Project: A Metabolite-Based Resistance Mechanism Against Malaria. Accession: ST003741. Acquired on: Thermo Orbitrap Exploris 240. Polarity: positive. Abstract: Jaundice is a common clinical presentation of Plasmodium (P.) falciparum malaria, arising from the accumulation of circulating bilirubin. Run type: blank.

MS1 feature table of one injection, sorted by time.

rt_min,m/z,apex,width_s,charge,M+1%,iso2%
0.52,261.1302,1.4e4,34,-,-,-
0.52,410.3468,1.2e4,30,-,-,-
0.52,187.9839,1.2e4,16,-,-,-
0.52,356.2637,1.1e4,17,-,-,-
0.52,113.0707,1.1e4,19,-,-,-
0.52,312.2292,1.1e4,7,-,-,-
0.53,287.1460,1.7e4,38,-,-,-
0.53,260.1258,1.5e4,42,-,-,-
0.53,224.1277,1.3e4,6,-,-,-
0.53,145.9540,1.2e4,32,-,-,-
0.53,354.3109,1.1e4,8,-,-,-
0.53,91.0056,9.8e3,9,-,-,-
0.55,358.2945,1.0e4,23,-,-,-
0.56,169.1332,1.6e4,16,-,-,-
0.56,402.2325,1.0e4,10,-,-,-
0.56,364.3050,1.0e4,12,-,-,-
0.58,568.3860,1.2e4,9,-,-,-
0.58,376.2686,1.1e4,7,-,-,-
0.58,284.3307,1.1e4,35,-,-,-
0.58,77.0425,1.1e4,42,-,-,-
0.58,324.2009,1.1e4,8,-,-,-
0.58,255.1587,1.0e4,13,-,-,-
0.59,300.2161,1.3e4,7,-,-,-
0.59,196.1328,1.2e4,24,-,-,-
0.59,225.1593,1.1e4,21,-,-,-
0.59,179.1175,1.0e4,28,-,-,-
0.59,250.1772,1.0e4,17,-,-,-
0.61,133.1050,1.1e4,18,-,-,-
0.61,253.1794,1.0e4,6,-,-,-
0.61,528.4098,9.9e3,7,-,-,-
0.61,197.1532,9.5e3,6,-,-,-
0.62,394.3448,1.6e4,5,-,-,-
0.62,322.1853,1.4e4,6,-,-,-
0.62,103.1308,1.1e4,8,-,-,-
0.62,237.2320,9.5e3,17,-,-,-
0.64,291.2524,1.1e4,35,-,-,-
0.64,341.3154,9.9e3,6,-,-,-
0.66,80.9476,1.3e4,16,-,-,-
0.66,99.0550,1.2e4,6,-,-,-
0.66,314.1956,1.1e4,7,-,-,-
0.66,142.0972,1.1e4,9,-,-,-
0.66,85.0839,1.0e4,6,-,-,-
0.67,294.1906,1.4e4,28,-,-,-
0.67,201.9753,1.2e4,30,-,-,-
0.67,321.2264,1.1e4,7,-,-,-
0.67,342.2475,1.0e4,5,-,-,-
0.67,300.2527,1.0e4,10,-,-,-
0.69,502.8487,1.2e4,14,-,-,-
0.70,852.2472,2.8e4,4,-,-,-
0.72,78.7238,5.7e4,4,-,-,-
0.72,850.2484,4.2e4,4,-,-,-
0.72,685.4341,3.9e4,5,-,-,-
0.72,736.5404,3.5e4,4,-,-,-
0.73,223.0629,3.7e4,5,-,-,-
0.73,601.4379,2.3e4,4,-,-,-
0.75,422.3831,5.9e4,7,-,-,-
0.75,542.3887,5.7e4,5,-,-,-
0.75,422.3639,5.6e4,5,-,-,-
0.75,485.3544,5.5e4,5,-,-,-
0.75,388.2686,5.2e4,9,-,-,-
0.75,732.5452,4.9e4,6,-,-,-
0.75,354.3358,4.6e4,6,-,-,-
0.75,530.3464,4.4e4,4,-,-,-
0.75,409.3710,4.4e4,6,-,-,-
0.75,502.3153,4.2e4,5,-,-,-
0.75,463.3419,4.1e4,6,-,-,-
0.75,420.2586,3.7e4,10,-,-,-
0.75,392.3728,3.5e4,8,-,-,-
0.75,515.3652,3.4e4,4,-,-,-
0.75,493.3522,3.4e4,5,-,-,-
0.75,392.3363,3.3e4,5,-,-,-
0.75,507.3678,3.2e4,4,-,-,-
0.75,537.3786,3.1e4,4,-,-,-
0.75,556.4047,2.9e4,5,-,-,-
0.75,391.3409,2.8e4,4,-,-,-
0.75,416.2998,2.6e4,6,-,-,-
0.75,362.2529,2.5e4,14,-,-,-
0.75,672.5243,2.2e4,6,-,-,-
0.75,546.3731,2.0e4,5,-,-,-
0.75,529.3806,2.0e4,4,-,-,-
0.75,312.2293,1.8e4,8,-,-,-
0.76,371.2549,6.1e4,4,-,-,-
0.76,439.3814,5.9e4,8,-,-,-
0.76,498.3626,5.8e4,5,-,-,-
0.76,418.2429,4.7e4,7,-,-,-
0.76,366.3205,4.6e4,6,-,-,-
0.76,303.2524,4.0e4,4,-,-,-
0.76,296.2578,3.9e4,11,-,-,-
0.76,524.3600,3.5e4,7,-,-,-
0.76,327.0074,3.4e4,11,-,-,-
0.76,658.5080,3.4e4,12,-,-,-
0.76,480.3338,3.3e4,11,-,-,-
0.76,334.2947,3.3e4,6,-,-,-
0.76,408.3313,3.2e4,6,-,-,-
0.76,297.2417,2.8e4,5,-,-,-
0.76,581.4047,2.6e4,4,-,-,-
0.76,446.2737,2.5e4,7,-,-,-
0.76,360.3101,2.4e4,4,-,-,-
0.76,422.3468,2.3e4,6,-,-,-
0.78,440.3210,6.4e4,5,-,-,-
0.78,386.2106,6.3e4,6,-,-,-
0.78,286.9577,5.9e4,4,-,-,-
0.78,281.1379,5.3e4,4,-,-,-
0.78,376.1688,5.3e4,4,-,-,-
0.78,488.2993,5.3e4,5,-,-,-
0.78,390.2114,5.0e4,5,-,-,-
0.78,396.3313,5.0e4,7,-,-,-
0.78,300.2318,4.7e4,5,-,-,-
0.78,289.2158,4.5e4,4,-,-,-
0.78,320.2790,4.1e4,4,-,-,-
0.78,412.2899,3.7e4,9,-,-,-
0.78,440.3572,3.6e4,6,-,-,-
0.78,362.1803,3.6e4,5,-,-,-
0.78,410.3467,3.4e4,8,-,-,-
0.78,454.3730,3.1e4,5,-,-,-
0.78,200.2004,3.1e4,7,-,-,-
0.78,438.3415,3.0e4,7,-,-,-
0.78,334.3310,3.0e4,5,-,-,-
0.78,616.4617,3.0e4,7,-,-,-
0.78,349.2940,2.9e4,6,-,-,-
0.78,335.2787,2.8e4,5,-,-,-
0.78,332.3201,2.7e4,9,-,-,-
0.78,482.3679,2.5e4,5,-,-,-
0.78,314.2320,2.4e4,6,-,-,-
0.78,368.3152,2.4e4,5,-,-,-
0.78,396.2948,2.4e4,5,-,-,-
0.78,397.3781,2.3e4,7,-,-,-
0.78,303.2312,2.3e4,4,-,-,-
0.78,334.1854,2.0e4,7,-,-,-
0.79,387.1795,6.2e4,5,-,-,-
0.79,338.2530,6.1e4,14,-,-,-
0.79,279.1797,4.5e4,7,-,-,-
0.79,286.2007,4.2e4,7,-,-,-
0.79,198.1849,4.0e4,6,-,-,-
0.79,354.2479,3.8e4,11,-,-,-
0.79,209.1532,3.3e4,7,-,-,-
0.79,276.1435,3.2e4,4,-,-,-
0.79,195.1375,2.7e4,9,-,-,-
0.79,308.2425,2.7e4,5,-,-,-
0.79,328.2478,2.7e4,12,-,-,-
0.79,258.2059,2.6e4,6,-,-,-
0.79,366.2639,2.5e4,4,-,-,-
0.79,286.2373,2.3e4,8,-,-,-
0.79,372.2738,2.2e4,5,-,-,-
0.79,342.2632,2.0e4,8,-,-,-
0.79,213.1481,2.0e4,6,-,-,-
0.81,183.0778,5.8e4,4,-,-,-
0.81,330.2269,5.8e4,7,-,-,-
0.81,202.1434,5.7e4,5,-,-,-
0.81,363.2059,5.5e4,5,-,-,-
0.81,412.3262,5.4e4,4,-,-,-
0.81,225.1957,3.7e4,4,-,-,-
0.81,302.2321,3.2e4,6,-,-,-
0.81,404.2273,3.0e4,6,-,-,-
0.81,352.2688,2.9e4,7,-,-,-
0.81,366.2843,2.7e4,7,-,-,-
0.81,330.1482,2.5e4,6,-,-,-
0.81,316.2475,2.3e4,7,-,-,-
0.81,372.3465,2.2e4,12,-,-,-
0.81,312.2527,2.1e4,15,-,-,-
0.81,358.2581,2.0e4,5,-,-,-
0.82,242.2838,5.8e4,7,-,-,-
0.82,288.1377,5.6e4,6,-,-,-
0.82,227.1274,5.2e4,6,-,-,-
0.82,360.2373,5.1e4,7,-,-,-
0.82,426.2689,4.9e4,5,-,-,-
0.82,286.1644,4.5e4,4,-,-,-
0.82,79.0414,4.3e4,6,-,-,-
0.82,314.1956,4.0e4,7,-,-,-
0.82,348.2375,3.7e4,6,-,-,-
0.82,470.2951,3.7e4,5,-,-,-
0.82,404.2635,3.5e4,6,-,-,-
0.82,290.1957,3.3e4,6,-,-,-
0.82,101.0594,3.2e4,8,-,-,-
0.82,316.1747,3.2e4,7,-,-,-
0.82,272.1487,3.1e4,5,-,-,-
0.82,346.2581,3.0e4,6,-,-,-
0.82,398.2742,3.0e4,6,-,-,-
0.82,73.0646,2.9e4,5,-,-,-
0.82,392.2635,2.8e4,6,-,-,-
0.82,332.3172,2.8e4,22,-,-,-
0.82,386.2533,2.5e4,9,-,-,-
0.82,280.2113,2.3e4,6,-,-,-
0.82,408.2583,2.3e4,6,-,-,-
0.82,372.2378,2.3e4,5,-,-,-
0.82,402.2481,2.1e4,6,-,-,-
0.82,370.2590,2.1e4,6,-,-,-
0.84,231.1586,6.4e4,4,-,-,-
0.84,242.1747,5.9e4,5,-,-,-
0.84,268.2114,5.7e4,9,-,-,-
0.84,266.1958,4.6e4,4,-,-,-
0.84,382.2429,4.0e4,6,-,-,-
0.84,367.2373,3.3e4,4,-,-,-
0.84,362.2166,3.2e4,11,-,-,-
0.84,410.2741,2.6e4,5,-,-,-
0.84,336.2374,2.4e4,6,-,-,-
0.84,374.2167,2.3e4,5,-,-,-
0.84,292.2266,1.7e4,6,-,-,-
0.86,212.1641,6.3e4,6,-,-,-
0.86,288.1800,5.9e4,6,-,-,-
0.86,227.1637,5.0e4,5,-,-,-
0.86,330.1907,3.9e4,7,-,-,-
0.86,211.1324,3.5e4,6,-,-,-
0.86,274.1644,3.3e4,6,-,-,-
0.86,366.2480,3.2e4,7,-,-,-
0.86,115.0751,3.1e4,7,-,-,-
0.86,109.1009,2.8e4,6,-,-,-
0.86,332.3435,2.6e4,5,-,-,-
0.86,338.2168,2.5e4,7,-,-,-
0.86,322.1854,2.5e4,8,-,-,-
0.86,294.1905,2.4e4,5,-,-,-
0.87,230.1746,5.9e4,8,-,-,-
0.87,228.1590,4.8e4,6,-,-,-
0.87,274.2009,4.5e4,6,-,-,-
0.87,173.1362,4.3e4,11,-,-,-
0.87,155.1063,4.3e4,5,-,-,-
0.87,325.2479,4.2e4,10,-,-,-
0.87,340.2323,4.0e4,7,-,-,-
0.87,332.2426,3.2e4,6,-,-,-
0.87,254.2667,2.8e4,5,-,-,-
0.87,324.2010,2.5e4,9,-,-,-
0.87,348.2011,2.2e4,7,-,-,-
0.89,217.1906,4.0e4,4,-,-,-
0.89,290.1593,3.8e4,7,-,-,-
0.92,144.1380,6.1e4,4,-,-,-
0.92,174.1485,5.6e4,8,-,-,-
0.92,296.1696,5.3e4,6,-,-,-
0.92,87.0438,4.3e4,5,-,-,-
0.92,200.1277,4.3e4,6,-,-,-
0.92,158.1173,4.1e4,6,-,-,-
0.93,172.1692,5.5e4,10,-,-,-
0.93,166.0859,5.3e4,15,-,-,-
0.93,122.0809,4.1e4,11,-,-,-
0.93,128.0703,3.9e4,16,-,-,-
0.93,100.0754,3.3e4,13,-,-,-
0.95,333.9134,6.4e4,5,-,-,-
0.95,104.1067,6.1e4,11,-,-,-
0.95,129.1020,6.0e4,10,-,-,-
0.95,169.1332,5.5e4,7,-,-,-
0.95,161.9693,4.4e4,7,-,-,-
0.95,156.1128,4.1e4,13,-,-,-
0.95,86.0598,3.3e4,15,-,-,-
0.95,88.1118,2.8e4,20,-,-,-
0.95,72.0442,2.5e4,15,-,-,-
0.96,210.1121,6.1e4,10,-,-,-
0.96,163.1227,4.2e4,14,-,-,-
0.96,228.0071,3.7e4,8,-,-,-
0.96,145.9540,3.5e4,6,-,-,-
0.96,145.1333,3.0e4,14,-,-,-
0.96,293.1903,2.5e4,3,-,-,-
0.96,152.0703,2.4e4,11,-,-,-
0.96,99.0550,2.4e4,13,-,-,-
0.96,323.8846,2.3e4,6,-,-,-
0.96,142.0972,2.2e4,15,-,-,-
0.96,722.5078,1.9e4,13,-,-,-
0.96,212.9439,1.9e4,7,-,-,-
0.96,361.8722,1.9e4,6,-,-,-
0.96,332.9156,1.8e4,6,-,-,-
0.96,169.0968,1.7e4,9,-,-,-
0.98,69.0446,6.4e4,24,-,-,-
0.98,139.0499,4.6e4,15,-,-,-
0.98,192.1591,3.8e4,13,-,-,-
0.98,115.0863,3.2e4,22,-,-,-
0.98,134.1173,3.1e4,14,-,-,-
0.98,125.0707,2.4e4,19,-,-,-
0.98,285.9081,2.0e4,10,-,-,-
0.98,101.1070,1.9e4,25,-,-,-
0.98,194.1396,1.6e4,25,-,-,-
0.98,284.9103,1.5e4,11,-,-,-
0.98,117.0656,1.4e4,7,-,-,-
0.98,84.0635,1.4e4,23,-,-,-
0.99,221.1693,3.8e4,6,-,-,-
0.99,216.9807,3.1e4,11,-,-,-
0.99,75.0551,2.6e4,15,-,-,-
0.99,103.1227,2.4e4,6,-,-,-
0.99,127.0863,2.3e4,15,-,-,-
0.99,168.0685,2.0e4,28,-,-,-
0.99,114.1104,1.4e4,18,-,-,-
0.99,128.1067,1.2e4,7,-,-,-
1.01,485.3576,1.9e4,8,-,-,-
1.01,113.0707,1.8e4,21,-,-,-
1.01,201.9753,1.7e4,12,-,-,-
1.01,76.0755,1.4e4,14,-,-,-
1.01,137.0455,1.3e4,10,-,-,-
1.01,163.1325,1.1e4,18,-,-,-
1.03,172.9766,2.7e4,8,-,-,-
1.03,110.0598,2.3e4,17,-,-,-
1.03,127.0724,1.3e4,16,-,-,-
1.03,384.7714,1.2e4,9,-,-,-
1.03,98.0598,1.1e4,10,-,-,-
1.04,117.1020,3.3e4,18,-,-,-
1.06,202.9731,1.3e4,11,-,-,-
1.06,686.1997,1.1e4,12,-,-,-
1.07,388.3162,6.1e4,29,-,-,-
1.07,87.0914,2.8e4,33,-,-,-
1.07,81.0526,1.8e4,12,-,-,-
1.07,215.9828,1.3e4,9,-,-,-
1.07,233.9126,9.7e3,6,-,-,-
1.09,196.1539,6.3e4,16,-,-,-
1.09,240.1608,3.7e4,16,-,-,-
1.09,120.1016,1.5e4,14,-,-,-
1.09,145.1696,1.3e4,18,-,-,-
1.09,239.1640,1.3e4,13,-,-,-
1.12,96.0441,2.8e4,19,-,-,-
1.12,707.4896,2.1e4,18,-,-,-
1.13,374.3006,3.9e4,14,-,-,-
1.15,223.1537,1.0e4,6,-,-,-
1.16,416.3726,3.2e4,15,-,-,-
1.16,173.1168,1.5e4,24,-,-,-
1.16,89.0788,1.2e4,10,-,-,-
1.16,210.1960,1.1e4,12,-,-,-
1.18,107.9665,1.8e4,22,-,-,-
1.18,371.3148,1.6e4,20,-,-,-
1.19,273.2532,3.5e4,17,-,-,-
1.19,217.1906,3.0e4,16,-,-,-
1.19,162.9066,1.5e4,22,-,-,-
1.21,332.3169,2.4e4,12,-,-,-
1.21,184.1804,2.3e4,28,-,-,-
1.21,290.1957,2.1e4,34,-,-,-
1.21,159.1488,1.6e4,23,-,-,-
1.21,75.0439,1.0e4,7,-,-,-
1.22,206.9135,1.7e4,17,-,-,-
1.22,95.0601,1.5e4,24,-,-,-
1.22,182.1647,1.3e4,13,-,-,-
1.24,115.1227,6.3e4,17,-,-,-
1.24,322.1853,2.3e4,26,-,-,-
1.24,80.9476,1.6e4,18,-,-,-
1.24,109.1009,1.3e4,11,-,-,-
1.24,238.2008,1.1e4,9,-,-,-
1.24,263.0810,1.1e4,16,-,-,-
1.24,480.8357,1.0e4,14,-,-,-
1.26,336.2373,2.5e4,30,-,-,-
1.26,256.2267,1.4e4,17,-,-,-
1.26,327.0074,1.3e4,17,-,-,-
1.26,328.1955,1.3e4,7,-,-,-
1.26,398.2741,1.3e4,12,-,-,-
1.26,249.2056,1.2e4,20,-,-,-
1.26,335.3406,1.1e4,6,-,-,-
1.26,96.9215,1.1e4,16,-,-,-
1.26,510.3991,1.0e4,6,-,-,-
1.26,284.2943,9.7e3,17,-,-,-
1.27,330.2633,2.9e4,29,-,-,-
1.27,344.3345,1.8e4,29,-,-,-
1.27,312.2292,1.7e4,16,-,-,-
1.27,281.1954,1.2e4,13,-,-,-
1.27,329.0045,1.1e4,17,-,-,-
1.27,117.1384,1.1e4,10,-,-,-
1.27,268.2266,1.1e4,17,-,-,-
1.27,258.2058,1.0e4,11,-,-,-
1.29,368.2636,4.1e4,22,-,-,-
1.29,400.3049,1.9e4,47,-,-,-
1.29,421.3346,1.2e4,10,-,-,-
1.29,178.0351,1.1e4,15,-,-,-
1.29,144.1016,1.0e4,7,-,-,-
1.29,300.7875,9.7e3,6,-,-,-
1.30,340.2321,2.3e4,18,-,-,-
1.30,359.3262,2.2e4,22,-,-,-
1.30,323.2058,1.7e4,6,-,-,-
1.32,464.3571,2.7e4,284,-,-,-
1.32,332.3409,2.7e4,44,-,-,-
1.32,376.2685,2.0e4,23,-,-,-
1.32,374.2893,1.7e4,23,-,-,-
1.32,450.3053,1.5e4,17,-,-,-
1.32,399.3938,1.5e4,13,-,-,-
1.32,736.5408,1.4e4,10,-,-,-
1.32,432.2499,9.7e3,6,-,-,-
1.33,540.4458,5.5e4,205,-,-,-
1.33,392.2635,4.3e4,27,-,-,-
1.33,421.2900,3.3e4,27,-,-,-
1.33,366.2479,2.8e4,23,-,-,-
1.33,397.3780,2.7e4,24,-,-,-
1.33,295.2109,2.5e4,89,-,-,-
1.33,389.3002,2.4e4,22,-,-,-
1.33,346.2580,1.9e4,26,-,-,-
1.33,431.3834,1.8e4,25,-,-,-
1.33,74.0979,1.7e4,13,-,-,-
1.33,449.3658,1.5e4,16,-,-,-
1.33,322.2219,1.1e4,6,-,-,-
1.35,360.2373,3.3e4,26,-,-,-
1.35,469.3917,3.0e4,102,-,-,-
1.35,436.3987,3.0e4,27,-,-,-
1.35,288.1570,2.1e4,19,-,-,-
1.35,422.3466,2.0e4,21,-,-,-
1.35,450.2689,1.8e4,13,-,-,-
1.35,390.2843,1.8e4,24,-,-,-
1.35,402.2478,1.7e4,23,-,-,-
1.35,462.3052,1.6e4,19,-,-,-
1.35,222.8874,1.5e4,17,-,-,-
1.35,446.3104,1.3e4,10,-,-,-
1.35,414.3204,1.3e4,8,-,-,-
1.35,524.4510,1.3e4,13,-,-,-
1.36,322.2581,5.3e4,26,-,-,-
1.36,404.2635,3.7e4,25,-,-,-
1.36,392.3727,3.5e4,26,-,-,-
1.36,348.2374,3.4e4,29,-,-,-
1.36,388.2685,3.0e4,26,-,-,-
1.36,99.0915,2.8e4,43,-,-,-
1.36,361.3650,2.8e4,27,-,-,-
1.36,101.0707,2.7e4,228,-,-,-
1.36,237.1692,1.9e4,97,-,-,-
